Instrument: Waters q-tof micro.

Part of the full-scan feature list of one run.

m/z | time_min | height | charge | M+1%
774.564 | 3.08 | 6.6e3 | 1 | 56
703.510 | 3.09 | 3.8e3 | 1 | 36
826.593 | 3.09 | 1.3e3 | - | -
750.564 | 3.11 | 6.9e3 | - | -
452.517 | 3.11 | 1.8e3 | 1 | 36
772.547 | 3.11 | 1.7e3 | - | -
722.536 | 3.12 | 2.4e3 | - | -
778.585 | 3.12 | 1.9e3 | - | -
736.588 | 3.13 | 2.5e3 | 1 | 31
762.572 | 3.13 | 1.3e3 | - | -
802.596 | 3.14 | 1.5e3 | - | -
762.587 | 3.14 | 1.3e3 | - | -
775.573 | 3.15 | 1.9e3 | - | -
804.608 | 3.15 | 1.6e3 | 1 | 33
478.422 | 3.15 | 1.6e3 | - | -
752.525 | 3.16 | 7.6e3 | - | -
338.343 | 3.17 | 3.5e3 | - | -
753.526 | 3.17 | 3.7e3 | 1 | 27
734.563 | 3.18 | 1.3e3 | - | -
828.556 | 3.18 | 7.9e3 | 1 | 51
800.584 | 3.18 | 1.4e3 | - | -
703.536 | 3.19 | 1.3e3 | - | -
854.571 | 3.20 | 3.2e3 | 1 | 49
802.595 | 3.21 | 1.3e3 | - | -
661.527 | 3.21 | 3.7e3 | 1 | 43
623.504 | 3.21 | 2.5e3 | 1 | 51
800.515 | 3.21 | 1.8e3 | 1 | 56
724.547 | 3.22 | 1.9e3 | 1 | 55
802.538 | 3.22 | 3.8e3 | - | -
900.559 | 3.22 | 1.7e3 | 1 | 64
664.492 | 3.23 | 5.3e3 | 1 | 31
803.541 | 3.23 | 2.3e3 | - | -
792.575 | 3.24 | 9.8e3 | 1 | 48
708.553 | 3.24 | 1.8e3 | - | -
429.374 | 3.25 | 1.0e4 | - | -
430.379 | 3.25 | 5.8e3 | - | -
485.340 | 3.25 | 1.6e3 | 1 | 38
469.365 | 3.25 | 5.7e3 | 1 | 33
746.535 | 3.27 | 1.9e3 | - | -
819.602 | 3.28 | 1.5e3 | - | -
690.508 | 3.28 | 4.1e3 | 1 | 39
719.572 | 3.28 | 2.8e3 | 1 | 42
658.477 | 3.28 | 2.8e3 | 1 | 37
802.584 | 3.28 | 1.7e3 | - | -
687.543 | 3.29 | 2.7e3 | - | -
734.540 | 3.29 | 1.5e3 | - | -
818.593 | 3.30 | 3.0e3 | 1 | 41
800.569 | 3.30 | 2.8e3 | - | -
680.525 | 3.31 | 8.1e3 | 1 | 36
700.493 | 3.31 | 6.4e3 | 1 | 42
801.650 | 3.31 | 1.4e3 | 1 | 50
800.581 | 3.31 | 3.0e3 | 1 | 45
712.528 | 3.32 | 4.4e3 | 1 | 56
662.513 | 3.32 | 6.7e3 | 1 | 43
830.567 | 3.32 | 1.8e3 | 1 | 54
752.536 | 3.32 | 1.4e3 | - | -
764.614 | 3.34 | 1.3e3 | 1 | 50
717.527 | 3.35 | 2.0e3 | 1 | 36
804.617 | 3.35 | 4.5e3 | - | -
726.508 | 3.36 | 2.4e3 | 1 | 46
766.540 | 3.36 | 1.6e3 | - | -
805.611 | 3.36 | 2.3e3 | - | -
836.519 | 3.36 | 1.5e3 | - | -
366.373 | 3.36 | 2.2e3 | - | -
748.548 | 3.37 | 2.8e3 | 1 | 49
826.595 | 3.37 | 2.0e3 | - | -
686.511 | 3.37 | 1.4e3 | - | -
496.338 | 3.37 | 1.7e3 | 1 | 47
788.522 | 3.37 | 2.6e3 | 1 | 60
773.541 | 3.37 | 2.4e3 | - | -
836.528 | 3.37 | 1.5e3 | - | -
104.107 | 3.37 | 1.4e3 | - | -
772.547 | 3.38 | 6.6e3 | - | -
749.559 | 3.38 | 1.4e3 | - | -
842.569 | 3.39 | 1.4e3 | - | -
724.496 | 3.40 | 1.9e3 | - | -
340.356 | 3.40 | 2.1e3 | 1 | 29
802.593 | 3.40 | 2.9e3 | 1 | 61
717.546 | 3.41 | 6.8e3 | - | -
816.497 | 3.41 | 3.9e3 | 1 | 51
801.649 | 3.41 | 2.9e3 | 1 | 62
944.543 | 3.41 | 1.6e3 | - | -
800.523 | 3.41 | 8.9e3 | 1 | 40
895.534 | 3.41 | 1.5e3 | - | -
892.529 | 3.41 | 5.7e3 | 1 | 60
777.525 | 3.41 | 2.5e3 | - | -
623.503 | 3.41 | 2.0e3 | 1 | 61
718.552 | 3.42 | 3.0e3 | - | -
792.494 | 3.42 | 2.2e3 | - | -
777.515 | 3.42 | 2.0e3 | - | -
722.529 | 3.42 | 1.9e3 | 1 | 48
466.533 | 3.42 | 1.7e3 | - | -
918.543 | 3.42 | 1.9e3 | 1 | 69
774.560 | 3.42 | 1.7e3 | - | -
817.515 | 3.42 | 1.8e3 | - | -
479.370 | 3.42 | 1.8e3 | - | -
902.569 | 3.43 | 5.0e3 | 1 | 63
663.522 | 3.43 | 1.9e3 | - | -
799.570 | 3.43 | 1.5e3 | - | -
505.388 | 3.44 | 1.8e3 | - | -
818.493 | 3.44 | 1.6e3 | 1 | 47
793.493 | 3.44 | 1.4e3 | - | -
718.534 | 3.44 | 1.3e3 | - | -
716.525 | 3.44 | 6.4e3 | - | -
798.560 | 3.44 | 2.2e3 | - | -
767.498 | 3.44 | 1.9e3 | 1 | 50
102.128 | 3.45 | 2.6e3 | - | -
650.522 | 3.45 | 2.5e3 | 1 | 27
824.582 | 3.45 | 2.1e3 | - | -
894.526 | 3.45 | 3.9e3 | - | -
700.522 | 3.45 | 2.4e3 | 1 | 49
521.362 | 3.45 | 2.4e3 | - | -
736.584 | 3.45 | 2.2e3 | 1 | 60
688.529 | 3.45 | 2.1e3 | - | -
742.546 | 3.45 | 1.9e3 | - | -
758.574 | 3.45 | 1.4e3 | 1 | 55
750.507 | 3.45 | 6.8e3 | 1 | 48
1153.725 | 3.45 | 6.5e3 | 1 | 62
766.483 | 3.45 | 2.6e3 | - | -
700.568 | 3.45 | 2.5e3 | - | -
802.534 | 3.45 | 2.4e3 | - | -
818.507 | 3.45 | 1.7e3 | 1 | 61
649.521 | 3.46 | 4.6e3 | - | -
862.612 | 3.46 | 3.4e3 | 1 | 52
909.553 | 3.46 | 2.5e3 | - | -
722.568 | 3.46 | 1.9e3 | - | -
274.096 | 3.46 | 1.6e3 | - | -
926.573 | 3.46 | 1.6e3 | - | -
845.520 | 3.46 | 1.5e3 | - | -
708.554 | 3.48 | 2.3e3 | 1 | 51
793.563 | 3.48 | 1.5e3 | - | -
766.539 | 3.49 | 3.3e3 | 1 | 58
743.543 | 3.49 | 2.5e3 | 1 | 37
773.555 | 3.51 | 1.5e3 | - | -
792.554 | 3.52 | 6.2e3 | - | -
855.571 | 3.52 | 2.0e3 | - | -
537.353 | 3.52 | 1.7e3 | - | -
772.544 | 3.53 | 3.6e3 | - | -
803.545 | 3.53 | 1.5e3 | - | -
760.545 | 3.53 | 1.5e3 | - | -
516.425 | 3.53 | 2.0e3 | 1 | 42
690.503 | 3.53 | 1.9e3 | 1 | 41
104.108 | 3.54 | 1.3e3 | - | -
757.572 | 3.54 | 1.5e3 | - | -
776.594 | 3.54 | 1.9e3 | - | -
714.505 | 3.55 | 5.3e3 | - | -
765.513 | 3.55 | 3.6e3 | - | -
807.593 | 3.55 | 1.9e3 | - | -
762.500 | 3.55 | 1.7e3 | - | -
750.495 | 3.55 | 1.4e3 | - | -
834.505 | 3.55 | 1.8e3 | - | -
793.555 | 3.55 | 2.6e3 | 1 | 40
736.488 | 3.55 | 1.6e3 | - | -
920.538 | 3.55 | 1.5e3 | - | -
768.477 | 3.56 | 4.7e3 | 1 | 52
803.534 | 3.56 | 1.6e3 | - | -
703.499 | 3.56 | 1.4e3 | - | -
828.561 | 3.56 | 1.5e3 | - | -
707.518 | 3.56 | 1.4e3 | - | -
818.506 | 3.56 | 2.0e3 | - | -
870.515 | 3.56 | 1.6e3 | - | -
868.527 | 3.57 | 4.9e3 | - | -
717.530 | 3.57 | 3.8e3 | - | -
776.581 | 3.57 | 3.5e3 | - | -
744.559 | 3.57 | 1.3e3 | - | -
734.570 | 3.57 | 1.6e3 | - | -
838.542 | 3.58 | 3.5e3 | 1 | 62
869.530 | 3.58 | 2.7e3 | - | -
777.597 | 3.58 | 1.4e3 | - | -
738.500 | 3.58 | 1.3e3 | - | -
742.537 | 3.58 | 9.2e3 | 1 | 42
794.495 | 3.58 | 4.5e3 | - | -
792.490 | 3.58 | 2.7e3 | 1 | 43
842.574 | 3.58 | 1.5e3 | 1 | 85
743.481 | 3.59 | 4.9e3 | - | -
764.534 | 3.59 | 3.5e3 | - | -
881.517 | 3.59 | 3.5e3 | - | -
743.536 | 3.59 | 4.4e3 | - | -
791.532 | 3.59 | 2.7e3 | - | -
810.515 | 3.59 | 1.3e3 | - | -
739.517 | 3.59 | 1.0e4 | 1 | 46
788.530 | 3.59 | 1.4e3 | - | -
549.489 | 3.60 | 9.2e3 | - | -
809.520 | 3.60 | 2.7e3 | 1 | 78
708.531 | 3.60 | 2.1e3 | - | -
744.481 | 3.60 | 2.0e3 | - | -
882.513 | 3.60 | 1.6e3 | 1 | 44
650.514 | 3.60 | 7.5e3 | - | -
882.527 | 3.60 | 1.6e3 | 1 | 43
876.562 | 3.60 | 9.8e3 | 1 | 51
550.491 | 3.61 | 3.8e3 | 1 | 18
792.548 | 3.61 | 4.9e3 | - | -
878.568 | 3.61 | 5.2e3 | 1 | 53
768.553 | 3.61 | 4.5e3 | 1 | 41
906.598 | 3.61 | 2.9e3 | 1 | 47
714.541 | 3.61 | 1.7e3 | - | -
490.459 | 3.61 | 1.6e3 | - | -
651.533 | 3.62 | 1.1e4 | 1 | 44
531.407 | 3.62 | 2.8e3 | - | -
778.594 | 3.62 | 1.5e3 | - | -
928.591 | 3.63 | 3.1e3 | 1 | 54
930.604 | 3.63 | 1.9e3 | - | -
700.524 | 3.63 | 1.8e3 | - | -
907.533 | 3.63 | 1.1e4 | 1 | 57
339.290 | 3.63 | 2.1e3 | - | -
911.566 | 3.63 | 4.2e3 | 1 | 65
923.501 | 3.63 | 1.8e3 | - | -
818.512 | 3.65 | 7.8e3 | 1 | 46
880.584 | 3.65 | 7.9e3 | 1 | 59
770.500 | 3.65 | 3.8e3 | - | -
777.539 | 3.65 | 1.6e3 | - | -
765.561 | 3.65 | 1.4e3 | - | -
385.349 | 3.65 | 5.0e3 | 1 | 31
730.976 | 3.65 | 2.7e3 | - | -
1117.784 | 3.65 | 2.0e3 | - | -
790.585 | 3.65 | 1.6e3 | 1 | 53
1142.293 | 3.65 | 1.5e3 | 2 | 141
1155.732 | 3.66 | 1.7e3 | - | -
871.523 | 3.66 | 1.4e3 | - | -
735.573 | 3.66 | 1.9e3 | - | -
1118.308 | 3.66 | 1.6e3 | - | -
820.510 | 3.67 | 9.0e3 | 1 | 43
837.515 | 3.67 | 1.4e3 | - | -
750.508 | 3.67 | 2.2e3 | - | -
788.578 | 3.67 | 4.1e3 | - | -
523.473 | 3.67 | 4.0e3 | - | -
788.595 | 3.68 | 3.1e3 | 1 | 58
882.591 | 3.68 | 1.8e3 | - | -
859.586 | 3.68 | 1.7e3 | - | -
790.549 | 3.68 | 2.5e3 | - | -
686.513 | 3.68 | 2.3e3 | 1 | 41
762.514 | 3.68 | 4.9e3 | - | -
853.554 | 3.68 | 1.7e3 | 1 | 51
836.516 | 3.69 | 2.0e3 | - | -
894.542 | 3.69 | 1.5e3 | - | -
769.557 | 3.69 | 2.2e3 | - | -
740.507 | 3.69 | 1.4e3 | - | -
857.506 | 3.69 | 1.3e3 | - | -
794.496 | 3.70 | 3.8e3 | 1 | 42
762.506 | 3.70 | 3.2e3 | - | -
789.589 | 3.70 | 2.0e3 | - | -
836.548 | 3.70 | 1.3e3 | - | -
878.574 | 3.70 | 5.4e3 | 1 | 53
744.482 | 3.70 | 1.6e3 | - | -
742.479 | 3.70 | 7.4e3 | - | -
818.502 | 3.70 | 4.1e3 | - | -
735.557 | 3.70 | 1.4e3 | - | -
778.598 | 3.71 | 2.6e3 | 1 | 47
738.520 | 3.71 | 2.5e3 | - | -
840.548 | 3.71 | 1.5e3 | - | -
708.541 | 3.71 | 1.6e3 | - | -
788.587 | 3.72 | 3.1e3 | - | -
600.506 | 3.72 | 2.6e3 | - | -
771.512 | 3.72 | 2.0e3 | - | -
879.562 | 3.72 | 2.0e3 | - | -
721.506 | 3.72 | 1.5e3 | - | -
800.578 | 3.72 | 1.4e3 | - | -
836.536 | 3.72 | 3.5e3 | - | -
549.489 | 3.72 | 9.7e3 | 1 | 45
769.567 | 3.72 | 3.6e3 | - | -
810.508 | 3.72 | 1.7e3 | - | -
480.548 | 3.72 | 1.4e3 | - | -
870.532 | 3.73 | 2.9e3 | - | -
791.533 | 3.73 | 1.4e3 | - | -
708.554 | 3.73 | 3.2e3 | - | -
747.521 | 3.73 | 2.2e3 | 1 | 72
738.534 | 3.73 | 2.3e3 | - | -
1156.303 | 3.73 | 1.3e3 | - | -
716.525 | 3.74 | 8.1e3 | 1 | 44
879.578 | 3.74 | 2.1e3 | - | -
784.572 | 3.74 | 1.4e3 | - | -
709.553 | 3.74 | 1.6e3 | - | -
861.551 | 3.74 | 6.7e3 | 1 | 62
712.496 | 3.74 | 2.7e3 | - | -
730.465 | 3.74 | 1.5e3 | - | -
864.624 | 3.74 | 1.5e3 | - | -
672.545 | 3.75 | 1.5e3 | - | -
790.592 | 3.75 | 2.0e3 | - | -
750.565 | 3.75 | 1.8e3 | 1 | 42
840.556 | 3.75 | 3.7e3 | 1 | 65
835.590 | 3.75 | 2.8e3 | - | -
740.548 | 3.75 | 2.0e3 | - | -
603.525 | 3.75 | 1.9e3 | - | -
912.570 | 3.75 | 1.7e3 | - | -
713.510 | 3.75 | 1.6e3 | - | -
897.549 | 3.75 | 1.5e3 | - | -
764.556 | 3.76 | 9.1e3 | - | -
662.476 | 3.76 | 1.9e3 | - | -
883.524 | 3.76 | 1.4e3 | 1 | 66
837.517 | 3.76 | 1.4e3 | - | -
596.470 | 3.76 | 2.0e3 | - | -
743.542 | 3.77 | 4.3e3 | - | -
760.565 | 3.77 | 3.0e3 | - | -
863.507 | 3.77 | 1.5e3 | - | -
928.588 | 3.77 | 1.8e3 | - | -
903.576 | 3.77 | 1.6e3 | - | -
912.555 | 3.77 | 1.5e3 | - | -
810.595 | 3.77 | 4.1e3 | - | -
741.559 | 3.78 | 1.7e3 | - | -
723.543 | 3.78 | 8.6e3 | 1 | 50
735.572 | 3.78 | 1.7e3 | - | -
597.481 | 3.78 | 1.6e3 | 1 | 40
762.518 | 3.78 | 1.3e3 | - | -
847.530 | 3.78 | 2.9e3 | 1 | 43
855.573 | 3.78 | 2.4e3 | - | -
871.534 | 3.78 | 1.8e3 | - | -
741.516 | 3.78 | 1.4e3 | - | -
811.601 | 3.78 | 1.4e3 | - | -
790.571 | 3.79 | 9.0e3 | 1 | 39
715.514 | 3.79 | 2.1e3 | - | -
838.537 | 3.79 | 1.5e3 | - | -
863.529 | 3.79 | 1.4e3 | 1 | 56
699.543 | 3.79 | 6.0e3 | 1 | 40
766.537 | 3.79 | 3.0e3 | - | -
736.582 | 3.79 | 1.6e3 | - | -
818.505 | 3.79 | 5.6e3 | - | -
870.529 | 3.79 | 3.8e3 | - | -
743.554 | 3.79 | 1.8e3 | - | -
613.521 | 3.79 | 1.8e3 | - | -
908.619 | 3.79 | 1.5e3 | - | -
846.527 | 3.80 | 6.4e3 | - | -
680.554 | 3.80 | 1.9e3 | - | -
844.594 | 3.80 | 1.4e3 | - | -
819.513 | 3.80 | 3.5e3 | - | -
714.539 | 3.80 | 2.4e3 | - | -
698.552 | 3.80 | 1.4e3 | - | -
721.542 | 3.80 | 1.4e3 | - | -
845.533 | 3.82 | 3.7e3 | - | -
721.503 | 3.82 | 1.9e3 | - | -
722.506 | 3.82 | 1.6e3 | - | -
897.533 | 3.82 | 1.4e3 | - | -
720.541 | 3.83 | 4.5e3 | - | -
726.507 | 3.83 | 4.0e3 | - | -
896.542 | 3.83 | 2.9e3 | - | -
743.533 | 3.83 | 1.6e3 | - | -
814.547 | 3.83 | 7.0e3 | - | -
662.511 | 3.83 | 5.8e3 | - | -
739.500 | 3.83 | 1.7e3 | - | -
844.530 | 3.83 | 6.9e3 | - | -
836.528 | 3.83 | 2.1e3 | - | -
816.561 | 3.83 | 2.0e3 | - | -
770.497 | 3.84 | 2.1e3 | - | -
788.596 | 3.84 | 1.5e3 | - | -
840.557 | 3.84 | 1.3e3 | - | -
818.568 | 3.84 | 6.3e3 | - | -
663.511 | 3.84 | 1.9e3 | - | -
878.571 | 3.84 | 4.2e3 | - | -
836.559 | 3.84 | 1.7e3 | - | -
748.537 | 3.84 | 1.3e3 | - | -
738.523 | 3.85 | 7.7e3 | - | -
920.554 | 3.85 | 1.8e3 | 1 | 69
741.553 | 3.85 | 1.5e3 | - | -
815.528 | 3.85 | 1.4e3 | - | -
760.538 | 3.85 | 1.3e3 | - | -
755.533 | 3.85 | 1.6e3 | - | -
725.562 | 3.85 | 1.4e3 | - | -
904.591 | 3.86 | 6.8e3 | - | -
861.553 | 3.86 | 3.9e3 | - | -
885.622 | 3.86 | 1.9e3 | - | -
651.535 | 3.86 | 1.8e3 | - | -
775.552 | 3.86 | 2.5e3 | - | -
879.575 | 3.86 | 2.0e3 | 1 | 46
816.597 | 3.86 | 1.8e3 | - | -
736.587 | 3.86 | 8.9e3 | 1 | 53
739.519 | 3.86 | 3.8e3 | - | -
748.565 | 3.86 | 1.3e3 | - | -
746.513 | 3.87 | 4.2e3 | 1 | 52
905.592 | 3.87 | 4.2e3 | 1 | 34
734.562 | 3.87 | 2.0e3 | - | -
729.522 | 3.87 | 1.7e3 | - | -
750.511 | 3.87 | 1.3e3 | 1 | 56
339.291 | 3.87 | 5.3e3 | 1 | 18
776.551 | 3.87 | 3.4e3 | - | -
792.571 | 3.87 | 2.3e3 | - | -
840.635 | 3.87 | 1.4e3 | - | -
727.517 | 3.87 | 7.9e3 | - | -
909.551 | 3.88 | 2.8e3 | - | -
722.587 | 3.88 | 2.8e3 | 1 | 30
589.523 | 3.88 | 2.3e3 | - | -
730.466 | 3.88 | 1.8e3 | - | -
702.555 | 3.88 | 1.7e3 | - | -
887.566 | 3.88 | 9.8e3 | 1 | 58
844.586 | 3.88 | 4.0e3 | 1 | 51
829.688 | 3.88 | 2.5e3 | - | -
817.595 | 3.88 | 2.0e3 | - | -
845.538 | 3.88 | 2.0e3 | - | -
1192.806 | 3.88 | 1.8e3 | - | -
733.556 | 3.88 | 3.7e3 | - | -
835.595 | 3.88 | 2.9e3 | 1 | 29
880.582 | 3.88 | 2.9e3 | 1 | 54
629.548 | 3.89 | 2.8e3 | - | -
826.594 | 3.89 | 1.4e3 | - | -
896.551 | 3.89 | 2.0e3 | - | -
1193.801 | 3.89 | 1.4e3 | - | -
916.607 | 3.89 | 1.4e3 | - | -
820.526 | 3.89 | 1.0e4 | 1 | 51
688.526 | 3.89 | 4.0e3 | - | -
777.541 | 3.89 | 2.6e3 | - | -
814.603 | 3.89 | 2.0e3 | - | -
889.573 | 3.89 | 2.0e3 | - | -
